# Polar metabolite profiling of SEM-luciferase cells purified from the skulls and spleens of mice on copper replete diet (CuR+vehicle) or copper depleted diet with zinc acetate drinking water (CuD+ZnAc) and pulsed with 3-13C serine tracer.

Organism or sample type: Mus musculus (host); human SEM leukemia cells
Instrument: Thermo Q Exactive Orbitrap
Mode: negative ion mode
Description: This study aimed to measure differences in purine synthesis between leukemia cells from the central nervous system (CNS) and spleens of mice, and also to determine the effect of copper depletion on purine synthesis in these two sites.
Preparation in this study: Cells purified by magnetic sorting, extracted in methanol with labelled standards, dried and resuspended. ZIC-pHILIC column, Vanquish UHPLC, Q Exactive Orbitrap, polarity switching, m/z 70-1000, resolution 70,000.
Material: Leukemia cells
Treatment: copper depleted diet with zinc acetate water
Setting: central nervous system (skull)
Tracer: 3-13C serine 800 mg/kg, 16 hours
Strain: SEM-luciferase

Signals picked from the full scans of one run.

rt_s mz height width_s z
460 217.036 9.2e5 14 -
460 245.008 7.6e5 16 -
460 72.009 7.2e5 9 -
460 203.015 6.6e5 10 -
460 367.071 6.5e5 10 -
460 260.993 5.7e5 13 -
460 293.052 4.6e5 25 -
461 163.074 2.7e6 14 -
461 89.025 2.0e6 44 -
461 201.022 1.8e6 14 -
461 125.025 1.5e6 18 -
461 201.041 1.3e6 9 -
461 123.062 1.3e6 16 -
461 212.999 1.2e6 14 -
461 133.015 1.2e6 31 -
461 549.176 1.2e6 13 -
461 439.150 1.1e6 15 -
461 155.035 8.6e5 15 -
461 395.065 7.8e5 8 -
461 187.025 7.4e5 8 -
461 168.036 7.0e5 11 -
461 263.042 6.8e5 25 -
461 233.031 6.5e5 27 -
461 245.959 6.4e5 8 -
461 387.079 5.8e5 8 -
461 275.014 4.6e5 14 -
461 172.025 4.4e5 13 -
463 228.010 1.8e6 40 -
463 383.048 1.6e6 10 -
463 175.089 1.6e6 14 -
463 215.057 1.4e6 19 -
463 409.100 1.1e6 32 -
463 235.047 9.9e5 30 -
463 74.025 8.6e5 17 -
463 313.034 6.4e5 6 -
463 118.999 4.0e5 23 -
464 311.063 4.0e6 10 1
464 357.069 2.5e6 13 -
464 141.981 1.0e6 22 -
464 397.089 7.9e5 10 -
464 185.004 7.8e5 32 -
464 159.030 5.5e5 22 -
464 262.066 4.7e5 19 -
464 338.063 3.9e5 10 -
465 309.064 4.1e6 14 -
465 588.177 2.5e6 13 1
465 130.051 2.3e6 25 -
465 297.154 1.6e6 25 -
465 350.033 7.7e5 15 -
465 402.119 7.3e5 11 -
465 336.064 7.2e5 13 -
466 245.039 1.0e6 27 -
466 233.067 9.1e5 18 -
466 468.105 7.5e5 9 -
466 143.035 6.2e5 11 -
466 578.950 6.0e5 21 -
466 224.997 4.5e5 8 -
466 280.974 4.4e5 7 -
466 198.986 3.2e5 16 -
467 422.145 3.9e6 9 1
467 368.090 1.4e6 11 -
467 223.000 1.3e6 11 -
467 448.124 1.0e6 13 -
467 433.133 8.4e5 13 -
467 100.004 6.5e5 19 -
467 372.088 5.1e5 10 -
467 321.002 4.0e5 8 -
467 598.178 2.7e5 5 -
468 334.077 3.4e6 26 -
468 256.096 3.2e6 14 1
468 337.059 2.6e6 18 -
468 331.556 2.2e6 13 -
468 116.036 1.0e6 16 -
468 308.068 9.6e5 16 -
468 379.070 8.4e5 23 -
468 472.065 7.2e5 9 -
468 366.058 6.8e5 16 -
468 313.062 6.8e5 21 -
468 297.884 6.6e5 17 -
468 422.041 6.4e5 10 -
468 345.145 6.0e5 6 -
468 275.093 4.7e5 16 -
468 193.036 4.6e5 18 -
468 100.041 4.5e5 17 -
468 269.015 3.8e5 7 -
468 250.029 3.3e5 9 -
468 73.794 3.1e5 5 -
468 298.988 3.0e5 14 -
468 82.770 2.9e5 13 -
468 187.062 2.7e5 10 -
469 197.023 2.6e6 11 -
469 72.993 1.6e6 27 -
469 151.004 5.7e5 10 -
469 363.056 5.7e5 8 -
469 299.102 5.4e5 7 -
469 153.020 5.0e5 21 -
469 302.102 4.0e5 9 -
469 159.067 2.9e5 9 -
469 727.049 2.7e5 9 -
471 432.130 3.8e6 15 -
